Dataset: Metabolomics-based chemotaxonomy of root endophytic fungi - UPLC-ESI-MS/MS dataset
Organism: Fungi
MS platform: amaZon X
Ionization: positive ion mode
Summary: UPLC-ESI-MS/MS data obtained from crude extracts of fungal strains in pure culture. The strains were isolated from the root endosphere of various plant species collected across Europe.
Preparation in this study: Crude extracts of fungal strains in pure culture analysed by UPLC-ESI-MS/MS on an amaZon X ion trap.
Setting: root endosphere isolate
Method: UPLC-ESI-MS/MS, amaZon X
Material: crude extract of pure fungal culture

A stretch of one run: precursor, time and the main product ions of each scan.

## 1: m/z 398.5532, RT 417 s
129.097/14
131.113/19
141.054/10
142.046/19
143.123/16
145.148/20
157.063/37
159.118/15
169.118/17
185.209/16
197.025/12
211.061/12
224.114/15
253.216/44
255.140/9
327.282/100
368.281/28
380.275/11
382.296/30
383.251/31
384.220/17
396.262/77

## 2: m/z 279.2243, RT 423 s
107.108/31
123.128/25
125.124/46
149.150/41
151.124/50
153.059/100
155.050/93
159.076/33
167.143/60
173.111/39
177.035/28
179.097/34
191.136/84
201.200/38
205.141/25
207.069/43
219.052/87
221.098/81
223.021/29
224.115/29
235.095/51
262.177/26

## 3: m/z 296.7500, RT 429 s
111.123/9
123.093/8
125.089/18
135.126/8
137.099/17
147.152/11
149.093/11
153.132/23
155.097/29
161.160/16
167.048/15
175.099/8
179.128/12
189.141/30
193.059/67
203.118/10
207.098/44
217.110/25
235.170/9
245.109/23
263.112/76
279.184/100

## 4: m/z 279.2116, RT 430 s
121.073/27
123.056/16
125.095/19
139.080/13
153.075/44
155.106/11
161.096/45
168.011/13
175.178/19
177.176/22
180.052/100
191.079/22
203.241/15
208.066/24
218.085/15
221.093/24
248.773/14
249.207/47
250.145/18
259.092/41
260.205/15
261.026/26

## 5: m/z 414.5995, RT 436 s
115.032/4
136.172/5
150.149/97
151.160/10
157.024/6
178.223/5
185.060/4
189.206/5
204.178/85
205.143/13
211.154/4
253.132/8
259.069/4
353.335/5
354.313/4
368.122/6
382.246/63
383.280/27
396.283/100
397.302/27
398.249/4
398.429/4

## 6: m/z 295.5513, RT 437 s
109.067/28
119.138/23
123.088/20
125.145/31
133.116/28
137.082/20
147.129/26
149.089/33
153.029/41
155.066/49
161.042/25
167.067/36
175.105/25
189.150/42
193.094/100
203.028/22
207.128/74
217.131/35
219.165/19
245.070/50
263.090/89
277.090/27

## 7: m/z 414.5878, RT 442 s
114.064/4
150.126/94
151.070/9
171.147/5
176.035/6
191.189/5
197.099/5
204.176/84
205.182/16
253.174/6
300.109/7
340.183/8
355.124/6
357.192/5
368.237/4
378.129/8
382.270/82
383.244/18
395.208/18
396.289/100
397.303/53
398.248/8

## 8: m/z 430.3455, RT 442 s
137.018/1
152.090/2
180.072/28
181.037/2
211.116/1
223.147/1
229.116/2
271.198/1
273.111/100
274.112/11
275.155/3
277.241/1
279.022/2
303.117/2
307.084/2
313.804/1
383.993/3
395.195/1
402.198/1
411.170/2
412.195/6
413.239/2

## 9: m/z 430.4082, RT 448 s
180.027/29
215.077/2
227.082/3
269.156/3
273.111/100
274.067/13
275.141/3
289.185/2
295.194/3
327.182/2
393.220/6
394.257/8
395.181/5
400.179/2
406.245/2
410.281/7
411.247/48
412.293/66
413.049/6
413.294/28
419.682/2
420.177/4

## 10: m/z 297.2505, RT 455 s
107.114/12
121.164/16
123.156/12
137.040/9
139.111/13
145.076/10
149.065/11
153.039/10
155.120/17
159.063/11
163.116/15
173.127/17
177.059/25
191.091/35
201.202/18
205.164/10
209.117/21
219.144/23
265.205/9
277.118/19
279.179/100
280.206/14

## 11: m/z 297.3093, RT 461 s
125.079/19
127.086/12
135.111/11
149.187/23
153.078/16
155.107/11
163.171/16
165.110/14
167.076/20
173.075/12
187.132/11
191.149/34
207.146/14
209.127/17
217.103/17
223.011/19
237.094/22
265.177/18
277.138/78
278.205/37
279.198/100
280.049/10

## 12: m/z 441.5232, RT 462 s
251.106/17
253.167/10
265.180/9
269.114/36
281.116/11
283.103/9
299.059/10
341.185/9
353.197/9
371.164/8
387.239/15
388.219/9
395.268/8
404.256/9
405.224/47
406.227/12
407.240/11
422.268/33
423.215/100
423.350/12
424.216/43
425.262/92

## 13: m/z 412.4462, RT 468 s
152.173/1
153.053/1
180.036/100
181.019/5
255.116/49
256.084/6
283.272/1
312.169/1
340.095/3
350.190/1
366.152/3
370.116/3
374.334/2
376.016/1
393.270/2
394.161/15
395.127/3
395.958/2
396.123/2

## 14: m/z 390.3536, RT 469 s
117.080/6
140.068/11
145.063/13
149.061/4
158.127/4
158.998/4
163.078/17
173.096/100
174.054/6
175.136/4
189.048/13
191.087/53
192.022/4
203.015/4
205.087/8
215.110/86
216.140/10
233.127/89
234.121/8
371.246/12
372.171/48
373.214/18

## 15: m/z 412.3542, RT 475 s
152.068/2
165.190/2
180.064/100
181.020/7
205.171/3
233.118/9
234.059/4
249.140/2
251.170/3
252.058/3
255.093/12
256.029/2
269.195/7
285.048/2
312.120/2
333.220/2
341.135/3
392.114/14
392.676/3
393.208/23
394.212/6
395.253/5

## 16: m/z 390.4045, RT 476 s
163.154/15
171.113/38
173.067/50
183.128/19
191.066/25
215.090/56
223.236/37
225.084/28
233.130/59
249.134/41
275.128/19
277.169/20
301.141/17
303.197/28
319.191/22
330.064/15
331.000/16
344.163/15
353.197/20
371.230/98
372.210/100
373.309/64

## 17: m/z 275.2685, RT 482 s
105.116/23
111.085/17
113.147/11
149.057/25
189.151/17
191.064/28
205.089/39
215.241/15
225.954/8
229.201/36
231.083/10
236.975/23
245.269/6
250.115/13
250.991/12
253.178/7
256.030/8
257.087/100
263.084/27
264.084/22
264.959/41

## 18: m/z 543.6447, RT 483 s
269.135/7
291.089/61
292.065/8
307.131/7
308.177/7
309.096/27
310.064/32
310.669/25
311.083/31
311.765/22
312.805/7
313.298/8
328.398/8
328.992/13
334.239/7
335.021/24
335.739/100
336.013/36
336.221/15
336.860/11
473.149/17
483.223/6

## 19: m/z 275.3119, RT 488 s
104.072/43
119.107/29
149.063/17
157.053/24
165.147/28
169.991/17
172.995/19
173.960/20
177.131/16
193.991/16
201.196/29
203.959/17
225.147/15
227.157/24
228.029/27
231.147/30
255.191/100
256.153/16
257.130/59
265.054/21
266.053/24
266.766/17

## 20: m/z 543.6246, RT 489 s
265.035/11
307.057/18
308.055/32
396.317/20
397.322/60
443.159/15
456.283/16
485.205/13
496.195/16
497.213/14
498.160/17
501.146/13
506.224/11
509.247/11
522.052/12
524.152/78
524.819/19
525.170/40
525.366/11
525.568/13
526.214/100
527.235/43

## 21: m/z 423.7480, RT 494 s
165.161/17
215.150/17
223.124/13
243.194/13
261.153/17
265.168/12
289.195/17
295.194/16
323.255/23
325.176/32
335.214/14
351.066/12
369.136/13
377.281/21
378.286/33
379.228/20
387.200/14
388.227/17
389.292/33
405.221/100
406.230/39
407.270/84

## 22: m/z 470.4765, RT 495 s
211.193/3
227.144/3
248.097/3
250.027/3
276.011/3
283.116/3
314.081/100
315.084/22
316.179/3
380.162/8
396.203/12
397.171/3
398.168/4
410.363/4
414.349/3
433.133/2
434.257/7
435.246/3
451.290/4
452.184/26
453.243/6
454.279/2

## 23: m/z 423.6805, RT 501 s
215.130/8
265.123/6
277.109/6
281.153/7
309.196/7
319.204/6
325.158/6
339.219/9
362.207/9
363.200/6
365.196/7
369.199/9
376.258/5
377.217/5
387.213/16
388.200/8
389.164/6
395.241/6
404.227/13
405.216/100
406.235/33
407.253/35

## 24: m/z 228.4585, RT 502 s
122.955/5
124.979/27
153.143/8
171.173/26
175.142/6
183.110/7
185.989/14
187.018/7
191.168/74
194.985/42
209.170/87
211.122/100
214.209/17
224.766/16

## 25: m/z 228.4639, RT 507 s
135.157/52
136.084/16
191.192/100
192.085/18
195.074/33
200.152/23
208.145/19
209.137/84
211.148/26
218.897/16
219.087/25
226.803/22

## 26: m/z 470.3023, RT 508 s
175.122/27
201.089/8
283.170/9
294.158/10
314.087/100
315.141/24
319.199/8
371.224/11
380.154/20
381.148/11
389.256/17
396.190/54
397.133/13
398.169/15
399.123/14
407.245/16
434.241/17
435.239/10
450.300/12
451.255/24
452.173/92
453.281/28

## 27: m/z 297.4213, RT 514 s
105.003/27
107.108/25
111.095/41
121.107/77
123.078/27
125.070/43
137.157/28
141.146/26
147.928/18
149.115/59
155.010/37
158.996/15
163.143/22
169.097/32
177.061/30
181.016/34
183.999/100
184.178/17
198.210/19
223.235/15
237.180/49
278.231/44

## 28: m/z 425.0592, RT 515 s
255.107/7
265.220/8
299.116/8
317.181/8
337.197/12
339.196/7
353.150/10
363.206/10
377.319/7
379.276/10
381.294/9
387.254/18
389.275/24
390.149/7
395.250/10
396.226/7
397.258/9
398.281/15
405.261/90
406.273/36
407.268/100
408.247/18

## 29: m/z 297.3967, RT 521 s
107.137/5
121.149/10
123.107/9
125.097/3
135.070/5
137.134/4
141.078/5
149.160/5
151.117/4
161.139/3
163.091/4
169.089/6
173.121/7
181.062/4
184.054/18
219.111/3
223.198/5
251.146/4
277.148/16
278.164/6
279.164/100
280.147/6

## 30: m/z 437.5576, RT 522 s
161.121/100
162.085/10
173.156/3
249.060/3
275.152/3
277.170/14
278.220/4
303.053/22
304.039/6
333.121/3
337.154/3
350.147/3
366.960/4
374.160/4
391.095/4
392.119/4
413.776/3
418.125/7
419.181/11
420.225/7
421.214/18
426.696/4

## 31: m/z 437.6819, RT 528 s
149.177/3
161.110/100
162.109/13
256.110/4
277.192/11
278.137/3
281.095/2
303.134/5
308.116/2
318.181/3
333.991/3
355.085/3
373.214/2
377.235/3
391.136/3
393.208/4
403.232/4
418.300/4
419.206/9
420.252/4
421.266/16
427.269/3

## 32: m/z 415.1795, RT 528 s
119.147/69
133.120/12
213.081/20
227.092/18
269.171/15
295.046/17
325.093/14
326.285/13
330.155/14
345.219/24
355.194/16
360.192/14
371.035/14
377.227/32
378.266/12
383.116/12
395.237/100
396.014/21
396.243/55
397.166/40
398.211/29
404.100/13

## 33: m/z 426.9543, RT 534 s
146.010/3
173.165/5
179.144/4
188.064/35
189.102/5
205.076/18
245.165/5
249.205/5
301.209/3
321.209/5
337.118/4
339.191/7
366.162/4
373.292/6
383.188/15
389.237/5
391.275/23
392.272/8
407.278/28
408.278/8
409.279/100
410.272/22

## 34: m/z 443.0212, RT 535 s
228.114/8
299.160/9
315.165/8
323.135/6
335.225/6
353.189/8
355.236/7
359.224/6
379.263/7
387.291/11
389.174/5
395.218/7
397.245/10
405.280/26
406.249/7
407.271/33
408.258/6
414.358/5
423.265/66
424.294/44
425.269/100
426.280/28

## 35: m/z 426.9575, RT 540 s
173.131/24
174.134/18
175.107/3
229.095/4
243.175/5
244.201/4
245.229/100
246.205/10
297.261/4
299.205/6
337.195/5
355.211/4
361.271/4
379.321/16
380.302/9
389.248/17
391.310/3
397.284/5
407.256/55
408.261/18
409.255/11
410.362/6

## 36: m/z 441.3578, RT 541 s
161.134/21
162.115/10
207.147/6
281.170/8
283.158/11
287.139/6
301.126/20
313.256/9
335.160/6
339.137/10
371.221/8
377.263/14
387.279/23
395.244/18
405.262/56
406.241/14
407.359/8
413.263/12
422.255/9
423.244/100
424.210/30
425.282/12

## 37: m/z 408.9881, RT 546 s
215.071/6
219.100/8
223.093/8
237.127/5
247.151/7
265.067/5
267.141/8
283.147/10
301.188/7
307.185/8
319.202/6
321.195/10
337.160/9
363.288/6
373.290/100
374.291/18
379.237/6
381.347/6
389.247/30
390.266/10
391.262/61
392.300/13

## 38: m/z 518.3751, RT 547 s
184.046/95
185.034/6
228.019/2
306.241/2
357.143/3
363.291/3
395.245/3
401.664/2
403.182/2
407.178/3
465.741/4
473.408/3
479.334/2
482.293/5
483.299/2
484.307/3
490.241/2
499.339/2
500.274/100
501.233/25
502.289/9
507.774/2

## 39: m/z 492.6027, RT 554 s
184.013/2
217.854/1
232.007/2
258.073/2
276.145/5
294.160/2
300.162/1
302.133/2
397.116/1
438.341/5
455.185/1
456.304/36
457.026/1
457.304/13
458.331/3
474.296/100
475.278/26
476.268/7
479.492/1

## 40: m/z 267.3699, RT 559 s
107.124/16
109.110/48
119.096/12
125.137/30
132.991/12
137.009/9
147.123/14
149.115/17
151.073/41
153.033/15
153.993/100
154.972/7
161.178/12
173.189/22
179.213/9
191.136/14
193.022/7
195.022/10
211.183/25
239.076/14
249.116/8
249.306/12

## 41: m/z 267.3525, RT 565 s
109.131/15
111.073/24
121.109/19
137.076/44
147.136/15
151.137/16
154.035/24
155.062/100
159.152/15
181.065/21
191.100/14
195.207/29
206.976/13
209.171/23
210.209/17
211.045/82
229.185/17
229.994/15
247.128/32
249.150/27
257.148/16
260.055/14

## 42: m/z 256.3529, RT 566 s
171.178/30
185.179/90
195.062/28
198.997/36
199.212/42
210.097/64
211.241/23
225.093/34
228.989/81
232.928/30
235.160/35
236.147/41
237.084/100
237.211/32
238.072/40

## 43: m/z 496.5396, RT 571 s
236.141/10
237.165/1
478.366/100
479.292/34
480.374/7

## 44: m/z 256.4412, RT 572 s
113.116/33
153.147/34
165.139/32
177.053/34
187.022/36
199.067/30
201.053/26
201.244/28
211.122/70
213.116/52
215.178/25
229.209/33
237.118/100

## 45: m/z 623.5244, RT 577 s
351.001/4
369.114/31
370.173/4
423.185/100
424.103/7
441.095/6
449.086/3
460.678/3
477.192/34
478.176/10
478.462/4
479.182/2
495.186/34
496.276/12
551.172/59
552.211/16
553.094/4
569.208/60
570.189/13
589.897/3
594.118/3
600.210/4

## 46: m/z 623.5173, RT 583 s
369.067/26
419.175/13
423.185/100
424.152/12
441.185/12
477.286/35
495.193/28
551.183/38
552.161/13
563.108/27
569.235/45
570.184/13
573.054/26
574.021/15
574.997/14
578.210/16
590.965/15
595.225/13
603.596/12
604.222/21
605.022/34
605.301/15

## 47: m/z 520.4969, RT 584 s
184.068/31
185.111/2
431.318/2
432.293/1
500.321/1
502.314/100
503.291/28
504.286/4

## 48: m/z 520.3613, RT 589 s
184.028/34
185.060/2
221.210/2
269.116/2
287.067/3
363.772/3
379.373/2
393.207/3
405.341/3
431.185/2
439.193/3
457.258/2
459.298/2
462.346/3
475.354/2
477.240/2
487.056/3
501.210/2
502.297/100
503.323/30
504.301/5
511.931/2

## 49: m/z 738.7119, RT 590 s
338.185/5
431.280/4
435.348/5
453.204/4
463.209/4
495.240/4
551.314/4
609.307/100
610.303/30
611.336/7
625.219/10
627.189/5
674.326/60
675.321/29
676.377/5
678.284/4
685.473/4
693.205/4
703.419/6
719.340/14
720.490/13
721.321/12

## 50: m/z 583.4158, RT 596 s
349.230/3
435.804/2
438.339/2
459.156/4
512.074/2
522.962/4
523.172/4
524.080/4
526.005/3
532.961/2
537.107/2
541.069/100
542.052/30
543.040/6
550.065/5
553.003/3
555.057/3
557.258/3
564.055/2
565.038/59
566.050/18
567.101/7

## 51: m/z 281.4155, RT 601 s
109.016/17
111.084/12
121.111/2
123.090/8
125.004/7
126.084/4
133.053/6
135.115/11
137.106/12
138.959/4
140.053/15
149.144/6
151.020/3
153.120/7
154.991/7
161.052/9
163.116/18
167.130/19
168.089/100
169.084/16
190.959/3
210.147/5

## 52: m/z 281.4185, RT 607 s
108.115/18
120.053/20
123.103/34
125.008/100
139.048/24
149.175/54
151.020/21
152.980/24
154.069/36
155.130/49
157.084/17
163.144/19
167.060/89
168.087/71
169.084/61
179.231/29
207.223/22
208.116/18
233.210/37
243.210/22
261.195/54
263.116/38

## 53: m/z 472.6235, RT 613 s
216.140/3
247.970/1
274.055/3
291.147/2
301.183/4
314.073/2
315.147/2
316.150/10
317.152/4
327.179/2
329.178/2
342.102/3
377.105/1
393.224/2
412.156/4
440.319/2
441.768/2
453.286/7
453.479/2
454.307/100
455.270/38
456.294/12

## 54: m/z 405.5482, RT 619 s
157.128/10
159.115/4
160.113/3
209.135/4
251.191/3
278.125/3
279.084/4
283.269/17
284.281/8
285.260/21
304.307/7
305.262/6
314.112/3
325.985/4
335.156/4
345.218/100
346.174/25
347.286/3
386.215/8
387.232/16
388.265/9
389.161/3

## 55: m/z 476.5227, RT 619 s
192.004/35
203.977/6
218.007/17
270.042/9
286.024/9
296.036/11
298.077/8
303.202/21
304.167/9
312.039/16
313.155/10
314.098/10
331.158/10
349.170/23
354.112/32
429.325/7
440.360/13
441.229/6
457.254/65
458.224/100
459.268/38
460.236/6

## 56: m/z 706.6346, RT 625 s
218.066/3
232.106/4
248.100/8
266.081/5
350.148/34
351.124/4
366.188/51
367.161/10
368.183/6
380.188/40
381.158/12
382.173/3
384.143/8
398.233/4
463.297/9
479.262/16
480.240/4
493.193/13
494.331/3
593.241/100
594.291/26
595.272/5

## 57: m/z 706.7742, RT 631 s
350.205/9
364.104/6
366.138/39
367.152/7
368.197/6
380.191/26
381.197/8
461.188/6
479.257/33
480.276/7
493.221/11
494.208/5
507.203/8
592.312/29
593.289/100
594.249/17
595.253/16
606.323/17
607.286/9
687.310/5
688.387/7
690.335/9

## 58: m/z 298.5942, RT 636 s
109.082/6
131.111/4
173.209/6
227.084/10
247.082/6
248.146/11
268.297/100
270.317/28
278.147/13
279.200/52
280.156/12
281.179/11

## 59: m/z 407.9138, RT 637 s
197.147/16
225.181/19
231.139/14
249.095/24
265.144/28
267.171/25
279.185/17
283.174/23
307.156/23
313.307/22
321.170/23
325.175/18
333.240/18
349.248/14
351.157/15
363.237/18
373.301/23
379.205/19
381.307/73
389.276/93
390.302/27
391.278/100

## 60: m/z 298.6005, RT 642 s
101.053/57
157.074/5
159.146/22
169.147/38
184.080/7
205.240/36
227.240/27
268.147/56
269.147/45
279.261/100
280.178/29
281.147/34

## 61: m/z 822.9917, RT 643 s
266.160/8
282.123/5
284.048/5
300.088/5
384.153/62
385.157/13
400.126/40
401.153/11
402.151/5
418.206/5
545.254/14
546.206/7
561.181/28
562.138/9
579.274/3
623.204/3
645.248/37
646.290/11
661.247/100
662.238/30
663.231/6
764.233/3

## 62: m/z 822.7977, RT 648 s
266.095/2
302.083/1
384.234/2
400.166/8
401.143/2
418.134/2
503.242/2
561.227/3
563.178/3
599.210/7
600.227/4
603.213/8
604.235/3
661.263/17
662.290/7
663.258/13
736.282/6
737.305/2
764.314/100
765.263/49
766.289/12
803.335/2

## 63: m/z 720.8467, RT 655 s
232.168/10
248.120/4
250.115/2
266.140/2
364.211/22
380.147/87
381.172/14
382.192/7
398.233/8
477.294/4
478.211/2
493.204/28
494.265/13
495.314/3
511.337/4
590.306/3
606.345/14
607.276/100
608.241/19
608.351/3
609.295/4
690.259/2
